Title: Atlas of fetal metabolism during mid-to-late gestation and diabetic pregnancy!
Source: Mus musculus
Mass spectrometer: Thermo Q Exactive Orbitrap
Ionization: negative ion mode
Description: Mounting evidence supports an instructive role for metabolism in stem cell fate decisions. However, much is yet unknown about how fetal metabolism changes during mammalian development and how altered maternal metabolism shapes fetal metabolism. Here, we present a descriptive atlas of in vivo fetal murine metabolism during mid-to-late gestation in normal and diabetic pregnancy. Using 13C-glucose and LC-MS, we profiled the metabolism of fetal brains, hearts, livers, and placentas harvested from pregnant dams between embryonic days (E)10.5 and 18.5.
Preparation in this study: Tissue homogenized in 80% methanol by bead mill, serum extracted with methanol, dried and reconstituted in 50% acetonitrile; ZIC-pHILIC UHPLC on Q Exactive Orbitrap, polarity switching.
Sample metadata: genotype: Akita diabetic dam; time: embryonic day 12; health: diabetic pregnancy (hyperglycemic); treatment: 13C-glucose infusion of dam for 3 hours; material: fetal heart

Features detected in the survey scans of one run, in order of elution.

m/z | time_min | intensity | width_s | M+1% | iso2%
232.009 | 8.52 | 1.9e5 | 20 | - | -
207.013 | 8.52 | 1.5e5 | 32 | - | -
258.038 | 8.52 | 1.5e5 | 20 | - | -
817.108 | 8.52 | 1.1e5 | 16 | 29 | -
182.990 | 8.52 | 9.2e4 | 32 | - | -
515.054 | 8.52 | 7.2e4 | 20 | - | -
839.090 | 8.52 | 6.1e4 | 13 | - | -
533.064 | 8.52 | 6.1e4 | 16 | - | -
305.543 | 8.52 | 6.0e4 | 19 | - | -
120.979 | 8.52 | 4.9e4 | 20 | - | -
443.045 | 8.52 | 3.9e4 | 13 | - | -
421.115 | 8.52 | 3.6e4 | 16 | - | -
211.024 | 8.52 | 3.5e4 | 16 | - | -
243.086 | 8.52 | 3.0e4 | 38 | - | -
337.054 | 8.52 | 2.8e4 | 13 | - | -
272.002 | 8.52 | 2.7e4 | 16 | - | -
288.996 | 8.52 | 2.3e4 | 26 | - | -
789.138 | 8.52 | 2.2e4 | 13 | - | -
313.003 | 8.52 | 1.7e4 | 32 | - | -
308.005 | 8.52 | 1.6e4 | 13 | - | -
256.022 | 8.52 | 1.6e4 | 16 | - | -
131.025 | 8.52 | 1.3e4 | 23 | - | -
613.138 | 8.57 | 2.3e5 | 19 | 25 | 13
628.054 | 8.57 | 1.9e5 | 16 | 25 | -
298.023 | 8.57 | 1.5e5 | 32 | 12 | -
316.033 | 8.57 | 1.4e5 | 26 | - | -
611.089 | 8.57 | 1.1e5 | 19 | - | -
364.027 | 8.57 | 9.8e4 | 13 | - | -
382.037 | 8.57 | 8.2e4 | 13 | - | -
117.031 | 8.57 | 6.3e4 | 16 | - | -
171.040 | 8.57 | 5.9e4 | 23 | - | -
616.148 | 8.57 | 3.3e4 | 16 | - | -
130.061 | 8.57 | 3.2e4 | 20 | - | -
117.021 | 8.57 | 3.0e4 | 16 | - | -
650.037 | 8.57 | 2.0e4 | 13 | - | -
190.017 | 8.57 | 1.9e4 | 22 | - | -
73.028 | 8.62 | 1.9e5 | 25 | 13 | -
260.993 | 8.62 | 1.1e5 | 19 | - | -
120.028 | 8.62 | 9.6e4 | 19 | - | -
171.999 | 8.62 | 9.2e4 | 19 | - | -
149.035 | 8.62 | 8.3e4 | 19 | 20 | -
273.037 | 8.62 | 5.7e4 | 19 | - | -
373.028 | 8.62 | 5.5e4 | 16 | - | -
129.992 | 8.62 | 4.3e4 | 19 | - | -
448.003 | 8.62 | 2.6e4 | 19 | - | -
439.048 | 8.62 | 2.3e4 | 26 | - | -
421.038 | 8.62 | 2.2e4 | 26 | - | -
465.999 | 8.62 | 1.9e4 | 19 | - | -
100.011 | 8.62 | 1.7e4 | 23 | - | -
84.008 | 8.68 | 2.3e5 | 621 | - | -
398.129 | 8.68 | 2.2e5 | 22 | 16 | -
351.046 | 8.68 | 1.1e5 | 16 | - | -
182.988 | 8.68 | 8.4e4 | 55 | - | -
769.073 | 8.68 | 6.0e4 | 19 | - | -
233.077 | 8.68 | 5.6e4 | 35 | - | -
117.004 | 8.68 | 5.6e4 | 19 | - | -
492.065 | 8.68 | 5.0e4 | 13 | - | -
310.009 | 8.68 | 3.5e4 | 13 | - | -
184.951 | 8.68 | 2.4e4 | 55 | - | -
354.020 | 8.68 | 2.3e4 | 19 | - | -
179.034 | 8.68 | 2.2e4 | 25 | - | -
385.061 | 8.68 | 1.4e4 | 13 | - | -
239.033 | 8.73 | 1.4e5 | 19 | - | -
139.992 | 8.73 | 1.1e5 | 13 | - | -
195.029 | 8.73 | 5.8e4 | 32 | - | -
323.077 | 8.73 | 4.6e4 | 25 | - | -
253.049 | 8.73 | 3.4e4 | 29 | - | -
350.048 | 8.73 | 3.2e4 | 22 | - | -
136.990 | 8.73 | 3.1e4 | 22 | - | -
172.024 | 8.73 | 3.0e4 | 48 | - | -
888.111 | 8.73 | 2.5e4 | 13 | - | -
279.087 | 8.73 | 2.1e4 | 16 | - | -
332.038 | 8.73 | 2.0e4 | 16 | - | -
221.008 | 8.73 | 2.0e4 | 13 | - | -
708.058 | 8.73 | 1.9e4 | 13 | - | -
77.013 | 8.73 | 1.4e4 | 48 | - | -
157.013 | 8.73 | 1.2e4 | 19 | - | -
422.049 | 8.78 | 1.6e5 | 16 | - | -
120.019 | 8.78 | 9.8e4 | 22 | - | -
177.039 | 8.78 | 6.3e4 | 25 | - | -
704.086 | 8.78 | 6.3e4 | 16 | - | -
539.147 | 8.78 | 5.7e4 | 19 | - | -
260.088 | 8.78 | 5.6e4 | 22 | - | -
219.977 | 8.78 | 5.4e4 | 29 | - | -
123.018 | 8.78 | 4.0e4 | 25 | - | -
201.051 | 8.78 | 3.1e4 | 19 | - | -
464.095 | 8.78 | 2.2e4 | 16 | - | -
233.019 | 8.78 | 2.0e4 | 25 | - | -
167.996 | 8.78 | 1.7e4 | 16 | - | -
240.017 | 8.78 | 1.7e4 | 13 | - | -
123.027 | 8.78 | 1.6e4 | 29 | - | -
177.966 | 8.78 | 1.6e4 | 22 | - | -
100.039 | 8.78 | 1.1e4 | 29 | - | -
351.098 | 8.83 | 1.9e5 | 25 | 11 | -
102.026 | 8.83 | 1.4e5 | 19 | - | -
208.024 | 8.83 | 1.1e5 | 19 | - | -
140.006 | 8.83 | 1.1e5 | 13 | - | -
585.050 | 8.83 | 9.0e4 | 16 | - | -
295.080 | 8.83 | 8.9e4 | 19 | - | -
180.003 | 8.83 | 8.3e4 | 25 | - | -
